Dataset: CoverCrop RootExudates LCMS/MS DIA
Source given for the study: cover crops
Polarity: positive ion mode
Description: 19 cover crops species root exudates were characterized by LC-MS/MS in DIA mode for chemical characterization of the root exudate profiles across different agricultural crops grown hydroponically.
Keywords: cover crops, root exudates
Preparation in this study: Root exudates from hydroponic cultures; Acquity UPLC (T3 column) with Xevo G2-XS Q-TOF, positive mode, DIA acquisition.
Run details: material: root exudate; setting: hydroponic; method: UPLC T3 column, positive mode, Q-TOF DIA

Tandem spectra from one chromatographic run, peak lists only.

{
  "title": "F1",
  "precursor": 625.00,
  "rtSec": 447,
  "ions": [[549.361,11],[513.163,4],[512.161,25],[511.158,100],[505.335,10],[471.166,6],[453.115,6],[429.188,6],[413.123,5],[355.082,9],[298.253,5],[297.040,6],[286.253,4],[265.108,13],[229.047,5],[207.066,15],[189.055,5],[149.024,12]]
}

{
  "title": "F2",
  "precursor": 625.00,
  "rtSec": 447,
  "ions": [[593.388,4],[549.362,9],[513.164,5],[512.162,25],[511.159,100],[505.335,7],[471.166,6],[453.116,7],[429.189,4],[413.124,5],[355.082,9],[298.253,5],[297.041,6],[286.254,4],[265.108,14],[229.048,5],[207.066,14],[189.056,6],[149.024,12]]
}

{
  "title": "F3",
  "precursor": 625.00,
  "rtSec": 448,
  "ions": [[593.388,4],[549.361,7],[513.164,5],[512.162,25],[511.158,100],[471.166,6],[453.117,7],[413.124,6],[355.082,9],[298.253,4],[297.040,6],[265.108,14],[207.066,13],[189.055,6],[149.024,12]]
}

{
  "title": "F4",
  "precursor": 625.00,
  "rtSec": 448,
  "ions": [[593.388,4],[549.361,6],[513.163,5],[512.162,26],[511.158,100],[471.166,7],[453.116,8],[413.123,5],[355.082,10],[297.040,6],[265.108,13],[207.066,12],[189.055,7],[149.024,12]]
}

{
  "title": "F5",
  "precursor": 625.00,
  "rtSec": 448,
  "ions": [[593.389,5],[549.363,5],[513.166,5],[512.163,24],[511.159,100],[471.167,8],[453.117,8],[429.133,4],[413.124,6],[355.083,10],[313.181,4],[297.041,6],[265.108,14],[207.066,13],[189.055,6],[149.024,12],[84.960,8]]
}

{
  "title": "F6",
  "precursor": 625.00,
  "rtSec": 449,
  "ions": [[593.387,7],[569.199,4],[549.360,5],[513.164,5],[512.161,25],[511.158,100],[471.166,7],[453.115,8],[429.132,5],[413.124,6],[355.082,10],[313.180,5],[298.254,5],[297.040,6],[265.108,14],[207.066,12],[189.055,6],[149.024,11]]
}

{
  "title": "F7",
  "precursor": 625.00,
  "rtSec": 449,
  "ions": [[593.387,11],[569.201,5],[549.361,6],[513.165,4],[512.161,24],[511.158,100],[503.319,6],[471.166,7],[453.117,9],[429.132,6],[413.124,6],[355.082,9],[313.180,6],[298.254,6],[297.041,6],[286.254,5],[279.094,5],[265.108,16],[207.066,13],[189.056,7],[149.024,12],[84.960,5]]
}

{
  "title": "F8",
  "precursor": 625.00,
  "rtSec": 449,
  "ions": [[593.387,21],[569.199,7],[549.361,7],[512.162,24],[511.158,100],[505.335,7],[503.318,13],[471.167,7],[453.116,9],[429.131,6],[355.082,9],[313.182,6],[300.269,8],[298.254,10],[286.254,8],[279.095,8],[265.108,18],[207.066,16],[201.047,8],[189.056,6],[149.024,14],[84.960,8]]
}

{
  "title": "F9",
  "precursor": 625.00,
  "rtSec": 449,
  "ions": [[594.391,12],[593.388,41],[569.200,14],[549.362,12],[547.276,8],[512.161,24],[511.159,100],[505.335,14],[503.319,31],[453.117,9],[397.185,8],[300.269,18],[298.254,19],[286.253,17],[282.222,11],[280.207,10],[279.095,14],[265.108,29],[207.066,26],[201.047,15],[149.024,22],[84.960,16]]
}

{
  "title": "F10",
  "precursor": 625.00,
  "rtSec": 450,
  "ions": [[594.390,30],[593.388,100],[569.201,40],[549.360,21],[512.163,21],[511.159,98],[505.335,32],[503.319,75],[312.270,18],[300.270,43],[298.255,48],[294.223,18],[286.254,41],[282.222,24],[280.207,22],[279.095,39],[268.206,17],[265.108,57],[207.066,51],[201.048,33],[149.024,41],[84.960,35]]
}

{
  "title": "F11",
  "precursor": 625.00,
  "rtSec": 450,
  "ions": [[609.160,18],[594.392,32],[593.387,100],[569.200,53],[511.159,41],[505.335,33],[504.324,20],[503.320,83],[335.220,18],[312.269,20],[300.269,39],[298.253,45],[286.254,39],[282.223,23],[280.207,18],[279.095,34],[268.207,25],[265.108,61],[207.066,55],[201.047,34],[149.023,39],[84.960,38]]
}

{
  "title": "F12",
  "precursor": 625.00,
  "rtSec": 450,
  "ions": [[609.158,18],[594.391,27],[593.387,100],[569.201,63],[511.159,26],[505.333,32],[504.322,20],[503.319,95],[312.269,22],[300.270,47],[298.254,48],[294.222,18],[286.253,40],[282.222,25],[280.207,18],[279.094,34],[268.207,26],[265.108,61],[207.066,52],[201.047,37],[149.023,34],[84.960,41]]
}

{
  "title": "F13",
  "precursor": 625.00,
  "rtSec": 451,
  "ions": [[594.390,22],[593.388,85],[569.199,47],[511.159,14],[505.335,32],[504.323,21],[503.319,100],[312.269,21],[310.254,15],[300.269,40],[298.254,39],[294.222,17],[286.254,35],[282.222,21],[280.206,18],[279.094,33],[268.207,24],[265.108,50],[207.066,43],[201.048,35],[149.024,33],[84.961,37]]
}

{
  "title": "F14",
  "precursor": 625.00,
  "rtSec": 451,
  "ions": [[594.392,22],[593.387,75],[569.198,33],[505.334,37],[504.323,21],[503.319,100],[429.188,28],[357.170,15],[312.270,19],[300.269,45],[298.254,42],[294.222,15],[286.253,33],[282.222,22],[280.207,19],[279.094,35],[268.205,22],[265.107,41],[207.066,40],[201.047,36],[149.024,28],[84.960,32]]
}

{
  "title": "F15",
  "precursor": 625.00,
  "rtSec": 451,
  "ions": [[594.391,19],[593.389,68],[569.200,20],[505.334,32],[504.324,22],[503.319,100],[429.189,44],[357.169,25],[312.269,22],[300.269,50],[298.253,42],[286.253,36],[282.222,24],[280.206,19],[279.095,34],[268.207,22],[265.107,37],[207.066,35],[201.047,30],[200.202,28],[149.024,26],[84.960,35]]
}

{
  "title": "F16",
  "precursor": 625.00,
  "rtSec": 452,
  "ions": [[593.387,55],[505.334,38],[504.323,21],[503.319,100],[429.189,62],[357.169,25],[312.270,26],[300.269,59],[298.254,39],[294.222,19],[286.254,38],[282.221,18],[280.206,18],[279.093,36],[268.208,20],[265.108,34],[240.195,17],[207.065,32],[201.047,33],[200.201,63],[149.024,22],[84.960,41]]
}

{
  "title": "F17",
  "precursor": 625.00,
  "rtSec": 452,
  "ions": [[593.387,47],[505.334,38],[504.322,20],[503.320,100],[437.158,21],[429.189,57],[357.168,23],[312.269,27],[300.269,62],[298.254,41],[294.223,20],[286.253,35],[282.222,25],[280.207,23],[279.094,35],[265.107,33],[240.196,46],[207.066,34],[201.047,35],[200.201,87],[149.023,22],[84.960,41]]
}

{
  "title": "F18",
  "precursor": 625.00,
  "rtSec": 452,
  "ions": [[593.387,37],[505.334,38],[504.325,21],[503.320,100],[437.158,23],[429.189,47],[335.221,20],[312.269,32],[300.269,63],[298.253,42],[286.253,36],[282.280,21],[282.222,24],[280.206,23],[279.095,44],[265.108,30],[240.196,69],[207.066,33],[201.048,39],[200.202,88],[149.024,22],[84.960,41]]
}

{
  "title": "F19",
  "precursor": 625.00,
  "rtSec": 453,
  "ions": [[593.387,33],[505.333,41],[504.323,24],[503.319,100],[437.159,27],[429.189,33],[333.205,24],[312.271,38],[300.270,64],[298.254,48],[288.270,25],[286.254,39],[282.222,30],[280.207,22],[279.094,46],[265.108,33],[240.196,79],[207.066,39],[201.047,44],[200.202,73],[149.024,29],[84.960,45]]
}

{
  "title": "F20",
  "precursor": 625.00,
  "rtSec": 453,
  "ions": [[609.159,35],[593.387,26],[505.335,51],[503.320,100],[437.158,30],[335.221,27],[333.203,25],[312.270,45],[300.269,81],[298.254,51],[288.269,39],[286.254,47],[282.223,35],[280.206,26],[279.094,43],[265.109,39],[240.197,68],[207.066,47],[201.048,46],[200.201,46],[149.024,34],[84.960,56]]
}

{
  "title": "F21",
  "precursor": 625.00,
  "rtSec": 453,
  "ions": [[609.159,59],[569.201,43],[556.439,30],[505.335,46],[503.319,100],[437.159,41],[333.204,33],[312.270,62],[300.270,90],[298.254,63],[288.269,55],[286.254,48],[282.222,40],[280.207,33],[279.094,69],[265.109,53],[240.196,45],[207.066,62],[201.047,58],[200.202,31],[149.024,46],[84.960,60]]
}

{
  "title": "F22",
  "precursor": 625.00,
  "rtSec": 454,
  "ions": [[609.160,65],[591.300,33],[569.199,76],[556.437,34],[505.335,48],[503.319,86],[438.226,39],[437.159,43],[399.202,66],[333.205,37],[312.269,52],[300.270,100],[298.254,69],[288.270,60],[286.254,52],[282.222,34],[279.094,67],[265.108,51],[207.066,71],[201.047,63],[149.024,49],[84.960,67]]
}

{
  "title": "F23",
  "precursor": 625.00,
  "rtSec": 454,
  "ions": [[609.159,61],[569.201,89],[505.336,37],[503.320,63],[438.225,34],[437.157,33],[413.124,27],[399.200,100],[333.204,31],[312.269,49],[300.270,92],[298.254,56],[288.268,43],[286.253,42],[282.222,35],[280.207,29],[279.095,62],[265.108,48],[207.066,64],[201.047,59],[149.024,42],[84.960,58]]
}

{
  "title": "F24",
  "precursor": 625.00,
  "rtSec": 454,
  "ions": [[609.159,42],[569.200,58],[505.334,22],[503.320,35],[437.160,23],[399.200,100],[333.205,22],[312.270,29],[306.292,26],[300.270,68],[298.253,40],[288.270,23],[286.254,31],[282.222,22],[280.206,24],[279.095,40],[265.109,33],[236.145,22],[207.066,41],[201.047,34],[149.024,28],[84.960,40]]
}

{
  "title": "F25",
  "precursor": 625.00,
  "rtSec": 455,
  "ions": [[609.159,42],[569.200,45],[503.320,24],[437.158,21],[399.200,100],[335.220,20],[333.203,20],[312.270,29],[306.292,34],[300.269,75],[298.253,37],[288.269,20],[286.253,28],[282.221,23],[280.205,20],[279.095,37],[265.108,35],[236.144,27],[207.066,40],[201.047,37],[149.024,27],[84.960,40]]
}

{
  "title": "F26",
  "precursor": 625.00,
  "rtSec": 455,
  "ions": [[609.159,45],[569.199,31],[503.318,24],[437.159,23],[399.200,92],[339.122,27],[312.269,37],[306.292,29],[301.274,22],[300.269,100],[298.253,40],[295.131,23],[286.254,32],[282.222,26],[280.207,22],[279.094,40],[265.109,43],[236.144,34],[207.066,40],[201.048,36],[149.024,31],[84.960,42]]
}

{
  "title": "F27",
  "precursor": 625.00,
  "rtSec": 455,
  "ions": [[609.158,38],[569.198,20],[539.154,24],[437.158,20],[399.199,52],[339.123,27],[312.269,32],[301.273,22],[300.269,100],[298.253,36],[295.132,22],[294.223,19],[286.254,24],[282.223,23],[280.206,20],[279.094,46],[265.109,38],[236.144,44],[207.066,38],[201.047,40],[149.024,27],[84.960,42]]
}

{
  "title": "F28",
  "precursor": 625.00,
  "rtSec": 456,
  "ions": [[609.159,42],[539.152,19],[437.190,51],[399.201,32],[339.122,24],[333.204,17],[312.269,35],[301.273,22],[300.269,100],[298.253,35],[295.131,19],[288.270,17],[286.253,24],[282.223,25],[280.206,18],[279.095,40],[265.108,37],[236.143,46],[207.066,39],[201.047,37],[149.024,28],[84.960,37]]
}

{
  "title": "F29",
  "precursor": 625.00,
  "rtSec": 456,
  "ions": [[609.159,45],[539.154,20],[437.192,73],[409.185,21],[333.206,19],[312.269,35],[301.274,18],[300.269,100],[298.254,37],[288.271,22],[286.254,27],[282.222,22],[280.207,20],[279.095,40],[268.207,18],[265.107,37],[236.144,50],[207.067,40],[201.047,37],[149.024,31],[119.086,19],[84.960,44]]
}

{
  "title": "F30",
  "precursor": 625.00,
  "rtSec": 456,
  "ions": [[609.159,51],[437.192,99],[413.124,23],[409.184,32],[312.270,46],[300.270,100],[298.254,47],[294.223,27],[288.269,25],[286.254,28],[282.223,26],[280.206,25],[279.095,55],[268.207,27],[265.108,38],[236.144,50],[207.066,50],[201.047,54],[149.024,36],[119.086,25],[91.055,26],[84.960,53]]
}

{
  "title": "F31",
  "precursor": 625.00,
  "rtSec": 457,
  "ions": [[609.158,49],[437.192,99],[409.183,39],[333.204,25],[312.269,52],[300.269,100],[298.253,46],[296.239,24],[294.222,33],[288.271,28],[286.253,34],[282.221,33],[280.207,30],[279.094,55],[268.206,27],[265.108,49],[236.144,44],[207.066,62],[201.047,59],[149.024,39],[91.055,26],[84.960,61]]
}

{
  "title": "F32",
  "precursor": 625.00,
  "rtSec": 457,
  "ions": [[609.158,47],[569.201,30],[437.191,64],[409.184,43],[397.185,37],[312.269,58],[300.269,100],[298.254,54],[296.237,27],[294.222,32],[288.269,28],[286.253,38],[282.222,38],[280.207,36],[279.093,62],[268.207,26],[265.108,57],[207.066,56],[201.047,58],[149.024,40],[91.054,29],[84.960,67]]
}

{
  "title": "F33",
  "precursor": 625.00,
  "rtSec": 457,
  "ions": [[609.158,36],[569.199,42],[437.197,29],[437.157,36],[409.183,45],[397.185,67],[351.208,47],[312.269,64],[300.269,100],[298.254,59],[294.222,37],[288.269,30],[286.253,41],[282.222,41],[280.206,36],[279.094,80],[265.107,65],[207.066,70],[201.047,71],[149.024,42],[91.055,32],[84.960,71]]
}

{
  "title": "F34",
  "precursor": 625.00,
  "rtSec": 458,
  "ions": [[569.200,52],[509.144,42],[437.158,39],[409.185,32],[397.185,90],[351.206,64],[314.286,34],[312.270,69],[300.269,100],[298.253,59],[294.222,41],[288.268,33],[286.254,41],[282.222,54],[280.207,34],[279.094,71],[265.108,69],[207.066,67],[201.047,67],[149.024,42],[91.055,33],[84.960,78]]
}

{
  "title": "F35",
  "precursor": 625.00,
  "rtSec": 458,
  "ions": [[611.174,39],[569.199,52],[509.145,67],[437.161,46],[397.184,99],[351.206,87],[314.285,33],[312.269,67],[300.269,100],[298.253,55],[294.222,36],[288.269,35],[286.254,39],[282.222,50],[280.208,36],[279.095,63],[265.108,72],[207.065,65],[201.048,59],[149.023,50],[91.055,33],[84.960,76]]
}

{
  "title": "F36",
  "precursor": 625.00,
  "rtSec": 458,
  "ions": [[611.174,43],[569.200,42],[509.143,97],[437.159,33],[397.185,94],[351.205,83],[312.270,65],[300.270,100],[298.253,49],[294.223,31],[288.269,36],[286.254,35],[282.223,42],[280.207,32],[279.095,69],[266.191,41],[265.108,77],[207.066,62],[201.048,66],[149.025,46],[91.055,29],[84.960,78]]
}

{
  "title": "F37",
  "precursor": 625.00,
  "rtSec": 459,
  "ions": [[611.308,30],[611.174,29],[569.199,25],[509.142,100],[397.184,54],[351.206,46],[335.221,25],[312.269,52],[300.269,81],[298.255,37],[294.223,25],[288.270,28],[286.254,30],[282.223,35],[280.207,31],[279.094,56],[266.191,40],[265.108,61],[207.066,54],[201.047,48],[149.024,38],[84.960,55]]
}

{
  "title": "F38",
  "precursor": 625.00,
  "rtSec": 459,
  "ions": [[611.304,26],[611.174,28],[509.143,100],[397.184,49],[383.148,43],[351.208,34],[312.269,54],[300.269,87],[298.254,38],[288.270,30],[286.254,30],[282.222,31],[280.207,28],[279.095,52],[266.191,55],[265.108,61],[207.066,53],[201.047,54],[151.076,42],[149.024,38],[91.055,25],[84.960,55]]
}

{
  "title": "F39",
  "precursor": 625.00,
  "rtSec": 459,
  "ions": [[611.306,25],[611.174,25],[509.143,69],[453.190,26],[397.184,43],[383.147,100],[312.270,57],[300.270,81],[298.254,35],[288.271,30],[286.253,23],[282.224,31],[280.207,26],[279.095,50],[266.191,57],[265.108,52],[207.066,54],[201.047,48],[151.076,98],[149.024,41],[91.055,21],[84.960,49]]
}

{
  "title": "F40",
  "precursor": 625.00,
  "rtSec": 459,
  "ions": [[611.176,13],[509.144,23],[453.189,21],[425.179,13],[397.185,25],[384.152,18],[383.148,99],[312.270,28],[300.269,43],[298.253,19],[288.270,13],[286.254,13],[282.223,15],[280.208,16],[279.094,23],[266.191,25],[265.108,27],[207.066,29],[201.048,24],[151.076,100],[149.024,22],[84.960,25]]
}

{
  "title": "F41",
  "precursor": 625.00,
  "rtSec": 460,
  "ions": [[611.174,9],[453.189,16],[425.180,15],[413.123,10],[397.185,18],[384.151,19],[383.147,100],[312.270,17],[300.269,28],[298.254,12],[288.269,9],[286.254,9],[282.223,9],[279.095,17],[266.192,14],[265.108,14],[229.049,9],[207.066,17],[201.047,14],[151.076,96],[149.024,13],[84.960,17]]
}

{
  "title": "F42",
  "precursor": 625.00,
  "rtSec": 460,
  "ions": [[611.175,7],[453.187,11],[425.179,18],[413.125,10],[397.185,16],[384.152,20],[383.147,100],[312.269,15],[300.269,24],[298.254,10],[288.269,8],[282.223,8],[280.206,8],[279.094,13],[266.191,10],[265.109,10],[229.051,10],[207.066,16],[201.047,12],[151.076,92],[149.023,9],[84.960,14]]
}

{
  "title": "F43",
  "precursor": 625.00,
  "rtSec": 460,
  "ions": [[453.191,9],[425.179,27],[413.125,11],[397.184,20],[384.151,18],[383.148,100],[312.270,16],[300.270,25],[298.254,11],[282.223,8],[280.207,8],[279.095,14],[266.192,9],[265.109,12],[250.161,8],[229.051,11],[207.066,16],[201.047,13],[152.079,8],[151.076,91],[149.024,12],[84.960,15]]
}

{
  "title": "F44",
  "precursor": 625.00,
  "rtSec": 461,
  "ions": [[425.179,39],[413.124,16],[397.185,32],[384.151,18],[383.148,100],[312.270,22],[300.270,35],[298.254,17],[294.222,11],[288.268,12],[282.223,13],[280.207,13],[279.095,22],[266.191,12],[265.108,16],[250.159,13],[229.050,14],[207.066,24],[201.047,20],[151.076,95],[149.024,17],[84.960,23]]
}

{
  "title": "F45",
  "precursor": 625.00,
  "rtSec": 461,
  "ions": [[569.200,38],[509.144,27],[425.179,55],[413.125,26],[399.198,23],[397.185,58],[383.148,100],[329.137,46],[312.270,39],[300.269,57],[298.254,25],[288.271,22],[282.223,21],[279.095,37],[265.109,30],[250.160,21],[229.049,21],[207.066,38],[201.048,40],[151.076,100],[149.024,30],[84.960,37]]
}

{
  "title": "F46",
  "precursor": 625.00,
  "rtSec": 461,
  "ions": [[569.200,32],[509.144,15],[425.180,22],[413.124,15],[399.200,25],[397.185,34],[383.147,26],[330.141,19],[329.137,100],[312.270,23],[300.270,37],[298.253,13],[288.269,12],[282.222,12],[279.094,22],[265.108,16],[207.067,24],[201.047,23],[151.076,28],[149.024,18],[105.034,26],[84.960,24]]
}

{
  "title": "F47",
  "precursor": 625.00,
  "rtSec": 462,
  "ions": [[569.201,13],[509.144,5],[437.228,5],[413.125,5],[409.185,5],[399.200,14],[397.185,10],[330.140,18],[329.137,100],[312.270,9],[300.269,12],[298.255,5],[282.222,4],[279.094,7],[265.109,6],[207.067,9],[201.047,7],[151.076,4],[149.024,7],[105.034,21],[84.960,7],[77.039,6]]
}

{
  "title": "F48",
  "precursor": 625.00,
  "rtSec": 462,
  "ions": [[569.201,6],[399.200,9],[397.186,4],[330.141,20],[329.137,100],[312.269,4],[300.269,6],[207.066,4],[169.102,4],[105.034,22],[84.960,4],[77.039,5]]
}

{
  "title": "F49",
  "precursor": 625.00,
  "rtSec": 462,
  "ions": [[399.199,7],[330.140,22],[329.320,4],[329.137,100],[300.269,4],[169.102,5],[154.078,4],[141.070,5],[128.062,4],[105.034,25],[77.039,6]]
}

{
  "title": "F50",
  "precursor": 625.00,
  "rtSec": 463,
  "ions": [[399.200,5],[330.142,17],[329.137,100],[173.058,4],[169.102,6],[154.078,5],[141.070,6],[128.063,4],[105.034,27],[77.039,7]]
}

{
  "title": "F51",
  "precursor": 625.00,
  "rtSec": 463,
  "ions": [[330.140,17],[329.136,100],[169.102,5],[154.078,5],[141.070,6],[128.063,5],[105.034,25],[77.039,6]]
}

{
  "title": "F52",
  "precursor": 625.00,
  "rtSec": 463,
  "ions": [[399.200,5],[330.140,27],[329.320,5],[329.138,100],[215.108,5],[173.058,5],[169.102,7],[154.078,7],[153.070,5],[141.070,8],[128.063,6],[115.055,4],[105.034,34],[77.039,8]]
}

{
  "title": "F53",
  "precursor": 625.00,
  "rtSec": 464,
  "ions": [[399.201,7],[398.242,4],[330.140,26],[329.320,5],[329.138,100],[323.148,4],[215.107,5],[173.058,5],[169.101,8],[154.078,7],[153.070,6],[141.070,8],[128.062,6],[105.034,34],[77.039,8]]
}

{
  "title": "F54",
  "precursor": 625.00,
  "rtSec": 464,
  "ions": [[399.200,12],[398.242,5],[330.140,25],[329.320,5],[329.137,100],[323.147,6],[215.107,5],[173.058,5],[169.102,7],[154.078,7],[153.070,5],[141.070,8],[128.062,6],[105.034,32],[77.039,8]]
}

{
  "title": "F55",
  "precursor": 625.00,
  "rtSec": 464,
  "ions": [[400.204,4],[399.200,23],[398.241,5],[330.141,21],[329.321,4],[329.138,100],[323.148,6],[300.269,4],[215.108,4],[207.066,5],[173.058,4],[169.102,7],[154.078,7],[153.069,5],[141.070,7],[128.063,5],[105.034,29],[77.039,7]]
}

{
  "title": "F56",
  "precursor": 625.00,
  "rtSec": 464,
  "ions": [[569.201,7],[400.203,8],[399.200,43],[398.242,5],[330.140,19],[329.137,100],[323.147,7],[312.269,5],[300.270,6],[265.108,5],[215.107,4],[207.066,6],[173.058,4],[169.102,6],[154.077,6],[153.070,4],[141.070,7],[128.063,5],[105.034,26],[77.039,6]]
}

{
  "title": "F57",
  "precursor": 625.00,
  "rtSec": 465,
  "ions": [[570.205,5],[569.201,17],[400.204,16],[399.200,84],[398.243,5],[330.140,17],[329.137,100],[323.148,7],[312.270,7],[300.270,8],[279.094,4],[265.109,7],[207.066,9],[173.059,4],[169.102,7],[154.078,5],[149.024,5],[141.071,6],[128.062,5],[105.034,24],[84.960,6],[77.039,5]]
}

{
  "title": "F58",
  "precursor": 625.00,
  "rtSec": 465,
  "ions": [[617.187,4],[570.205,8],[569.201,27],[400.203,19],[399.200,100],[343.138,5],[330.140,11],[329.137,65],[323.146,5],[312.270,8],[300.269,11],[282.223,5],[279.095,6],[265.108,9],[207.066,11],[201.047,6],[149.024,6],[141.071,5],[128.063,5],[105.034,16],[84.960,7],[77.039,4]]
}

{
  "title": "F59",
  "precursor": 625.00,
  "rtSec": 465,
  "ions": [[617.188,6],[570.205,10],[569.201,36],[425.179,5],[400.204,18],[399.200,100],[330.140,6],[329.137,39],[313.144,8],[312.269,9],[302.303,11],[300.270,12],[282.223,6],[279.095,7],[265.108,9],[219.176,10],[207.066,13],[201.048,8],[149.024,6],[105.034,10],[91.055,5],[84.960,8]]
}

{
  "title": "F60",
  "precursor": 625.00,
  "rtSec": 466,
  "ions": [[617.185,9],[570.203,14],[569.201,49],[459.359,8],[425.180,10],[400.203,18],[399.200,100],[329.137,25],[327.141,7],[313.143,15],[312.270,14],[302.305,33],[300.269,17],[282.223,7],[279.094,12],[265.108,13],[219.175,21],[207.065,16],[201.047,11],[149.023,9],[105.034,7],[84.960,12]]
}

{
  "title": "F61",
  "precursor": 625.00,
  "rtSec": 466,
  "ions": [[617.186,14],[570.204,18],[569.200,67],[495.272,14],[425.179,19],[400.203,19],[399.200,100],[329.138,19],[327.142,16],[313.142,31],[312.269,20],[303.309,15],[302.306,80],[300.270,27],[288.270,10],[279.094,17],[265.108,19],[219.175,32],[207.066,23],[201.047,18],[149.024,15],[84.960,19]]
}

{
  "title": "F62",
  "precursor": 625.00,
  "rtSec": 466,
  "ions": [[617.187,17],[570.204,17],[569.200,69],[495.273,21],[425.179,20],[400.205,14],[399.199,75],[397.185,12],[329.138,15],[327.141,18],[313.142,35],[312.269,25],[303.310,19],[302.306,100],[300.269,33],[279.095,20],[265.108,21],[219.175,26],[207.066,26],[201.048,20],[149.024,14],[84.960,20]]
}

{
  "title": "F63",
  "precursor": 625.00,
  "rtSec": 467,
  "ions": [[617.185,21],[597.361,16],[570.204,18],[569.200,67],[495.273,25],[425.178,17],[399.199,58],[329.138,26],[327.141,22],[313.142,44],[312.270,31],[303.308,16],[302.305,100],[300.270,40],[288.271,14],[279.093,23],[265.109,28],[219.176,20],[207.066,28],[201.047,24],[149.025,18],[84.960,24]]
}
